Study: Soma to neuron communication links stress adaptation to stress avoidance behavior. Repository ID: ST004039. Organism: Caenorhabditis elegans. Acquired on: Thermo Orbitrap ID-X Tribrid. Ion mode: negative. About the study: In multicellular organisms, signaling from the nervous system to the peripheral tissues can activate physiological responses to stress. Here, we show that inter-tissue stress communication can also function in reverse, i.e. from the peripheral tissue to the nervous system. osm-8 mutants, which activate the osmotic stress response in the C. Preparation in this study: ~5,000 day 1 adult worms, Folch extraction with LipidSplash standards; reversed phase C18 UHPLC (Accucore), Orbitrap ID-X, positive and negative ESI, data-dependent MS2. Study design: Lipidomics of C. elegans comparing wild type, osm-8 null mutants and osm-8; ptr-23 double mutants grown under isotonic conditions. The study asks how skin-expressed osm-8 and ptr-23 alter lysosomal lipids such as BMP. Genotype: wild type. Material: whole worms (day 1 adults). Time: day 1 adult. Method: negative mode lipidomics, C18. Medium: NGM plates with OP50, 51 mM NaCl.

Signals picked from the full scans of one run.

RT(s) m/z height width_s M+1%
38 323.0902 5.2e4 9 -
39 433.1168 4.0e5 7 -
39 282.0843 3.3e5 8 -
39 265.1479 2.1e5 7 -
39 473.2830 1.9e5 7 42
39 314.0799 1.8e5 7 -
39 435.1139 1.5e5 5 -
39 453.1066 1.3e5 5 -
39 460.1359 1.2e5 7 -
39 332.0589 1.1e5 8 -
39 254.0781 8.7e4 5 -
39 267.0733 7.2e4 8 -
39 375.1304 6.2e4 10 -
39 313.1404 6.1e4 7 -
39 379.1760 5.2e4 10 -
41 355.0103 4.0e5 6 -
41 382.1286 3.0e5 6 -
41 269.0432 1.9e5 4 -
41 477.1512 1.9e5 13 24
41 263.0691 1.5e5 6 -
41 274.0389 1.5e5 5 -
41 293.0796 1.4e5 7 -
41 275.0691 1.3e5 6 -
41 351.1211 1.1e5 7 -
41 297.1110 1.0e5 6 -
41 333.1109 9.9e4 5 -
41 313.0993 9.7e4 7 -
41 331.0954 7.9e4 5 -
41 349.1055 7.3e4 7 -
41 259.0741 6.8e4 6 -
41 265.1080 5.9e4 13 -
41 321.1109 5.2e4 7 -
42 427.0322 5.0e5 4 -
42 397.1565 4.2e5 7 17
42 451.1704 3.4e5 6 40
42 369.1254 1.3e5 6 -
42 307.0952 1.1e5 7 -
42 335.1267 9.5e4 6 -
42 300.1816 7.4e4 6 -
42 409.1630 6.4e4 8 -
42 277.0847 5.9e4 7 -
44 387.0258 5.3e5 5 -
44 296.0822 3.7e5 11 -
44 356.1031 2.7e5 10 -
44 255.1349 1.5e5 9 -
44 494.3343 1.1e5 6 -
44 281.1030 7.1e4 23 -
44 381.0292 6.8e4 20 -
44 251.0923 5.6e4 12 -
44 291.1238 5.5e4 11 -
45 333.1488 3.9e5 8 -
45 338.1245 3.6e5 6 20
45 256.1553 1.3e5 13 -
45 303.0849 1.0e5 6 -
45 295.1184 9.4e4 14 -
47 485.1926 4.0e5 8 28
47 351.2034 4.0e5 8 18
47 346.1954 3.8e5 11 -
47 297.1342 2.7e5 15 -
47 278.1033 2.5e5 8 -
47 414.2130 1.5e5 9 -
47 307.0106 1.4e5 12 -
47 261.1130 1.3e5 23 -
47 347.1642 8.5e4 8 -
47 319.1550 8.3e4 14 -
47 275.1288 7.7e4 20 -
47 584.3647 6.9e4 9 -
48 602.3921 9.3e4 9 -
48 314.2335 9.2e4 11 -
48 295.1549 8.0e4 30 -
48 568.4076 6.7e4 6 -
48 282.1710 6.2e4 14 -
48 631.3824 5.8e4 6 -
50 271.1913 3.5e5 9 -
50 263.1287 3.2e5 14 21
50 331.2124 2.4e5 9 -
50 256.1916 2.1e5 12 -
50 274.1811 2.0e5 8 -
50 639.4448 1.4e5 11 -
50 341.1601 1.3e5 40 -
50 625.4289 1.2e5 11 -
50 397.1402 1.0e5 16 -
50 659.4136 9.6e4 9 -
50 543.1981 9.0e4 6 -
50 687.4449 8.9e4 9 -
50 293.1393 8.9e4 20 -
50 377.2552 8.1e4 12 -
50 289.1655 7.9e4 23 -
50 425.2035 6.9e4 6 -
50 597.3981 6.0e4 6 -
50 653.4603 5.9e4 6 -
50 611.4135 5.5e4 9 -
50 305.1968 5.2e4 20 -
51 279.1236 3.2e5 18 17
51 424.1756 3.0e5 6 27
51 253.1443 2.9e5 18 18
51 302.9847 2.1e5 8 -
51 283.1550 1.8e5 38 -
51 673.4289 1.6e5 11 30
51 251.1287 1.1e5 21 -
51 288.1968 1.0e5 6 -
51 608.3660 1.0e5 6 -
51 463.0946 9.6e4 6 -
51 297.1706 9.0e4 41 -
51 317.0369 8.0e4 11 -
51 616.4076 7.8e4 6 -
51 421.2003 7.3e4 8 -
51 290.1396 5.9e4 9 -
51 303.0200 5.7e4 6 -
51 477.1101 5.6e4 6 -
51 323.1499 5.2e4 15 -
51 730.4508 5.2e4 12 -
53 269.1393 1.7e5 42 -
53 281.1394 1.7e5 20 -
53 251.0774 1.6e5 8 -
53 255.1600 1.5e5 32 -
53 325.1655 1.4e5 33 -
53 257.1756 1.3e5 29 -
53 385.2591 1.2e5 14 -
53 355.1759 1.2e5 12 -
53 365.1966 9.7e4 23 -
53 284.9742 9.2e4 18 -
53 259.0874 8.2e4 6 -
53 524.2625 7.8e4 6 -
53 340.2126 6.1e4 8 -
54 269.1757 1.7e5 35 -
54 285.0286 1.5e5 8 -
54 506.2520 1.4e5 9 -
54 267.1600 1.4e5 20 -
54 317.0004 1.3e5 12 -
54 265.1440 1.3e5 11 -
54 261.1030 9.7e4 6 -
54 281.1757 8.3e4 30 -
54 626.4130 7.2e4 6 -
54 279.1600 5.8e4 32 -
56 311.0806 2.8e5 8 -
56 826.5424 1.7e5 12 54
56 347.0570 1.4e5 11 -
56 457.1381 1.1e5 8 -
56 301.0055 9.9e4 15 -
56 383.2072 8.9e4 29 -
56 374.0760 8.7e4 8 -
56 371.1016 7.6e4 6 -
56 383.1707 5.6e4 18 -
58 351.2172 1.3e5 29 -
58 439.9986 1.1e5 8 -
58 362.1718 1.1e5 11 -
58 323.1862 9.9e4 24 -
58 316.2127 8.9e4 8 -
58 436.9702 6.8e4 18 -
58 440.9961 6.7e4 9 -
58 471.1540 6.4e4 9 -
58 349.0541 6.2e4 12 -
59 309.1705 2.5e5 18 -
59 391.0733 9.4e4 6 -
59 318.2284 6.4e4 14 -
59 291.9974 5.1e4 6 -
61 375.0416 5.8e5 14 17
61 465.2346 2.9e5 11 20
61 357.0132 1.1e5 21 -
61 445.1869 7.1e4 8 -
61 455.0481 6.6e4 8 -
62 277.1443 3.8e5 8 -
62 317.1393 2.5e5 6 -
62 297.0470 2.1e5 11 -
62 317.9765 1.0e5 24 -
62 359.2436 9.5e4 26 -
62 395.2433 7.9e4 18 -
62 334.1586 5.4e4 17 -
64 263.0646 2.7e5 9 -
64 344.2439 1.4e5 15 -
64 349.2016 1.1e5 27 -
64 367.2122 9.2e4 35 -
65 297.1065 3.3e5 8 -
65 437.2398 2.2e5 11 -
65 339.0742 1.5e5 8 -
65 299.0059 1.4e5 43 -
65 273.1706 1.2e5 27 -
65 377.2178 1.2e5 17 -
65 413.1815 1.2e5 17 -
65 311.1862 1.1e5 27 -
65 299.2592 8.3e4 14 -
65 534.2274 7.7e4 8 -
65 485.2386 7.1e4 21 -
67 422.2309 4.9e5 8 21
67 294.0691 3.6e5 11 -
67 474.2621 2.6e5 11 -
67 498.2623 2.3e5 14 -
67 490.2566 2.2e5 14 -
67 508.2674 2.0e5 11 -
67 299.1862 1.5e5 32 -
67 399.1656 1.4e5 9 -
67 325.2018 1.4e5 15 -
67 385.2226 1.3e5 15 -
67 470.2311 1.2e5 6 -
67 519.2806 1.2e5 17 -
67 435.2598 1.2e5 15 -
67 413.2904 1.1e5 18 -
67 531.2811 1.1e5 17 -
67 452.1750 1.1e5 15 -
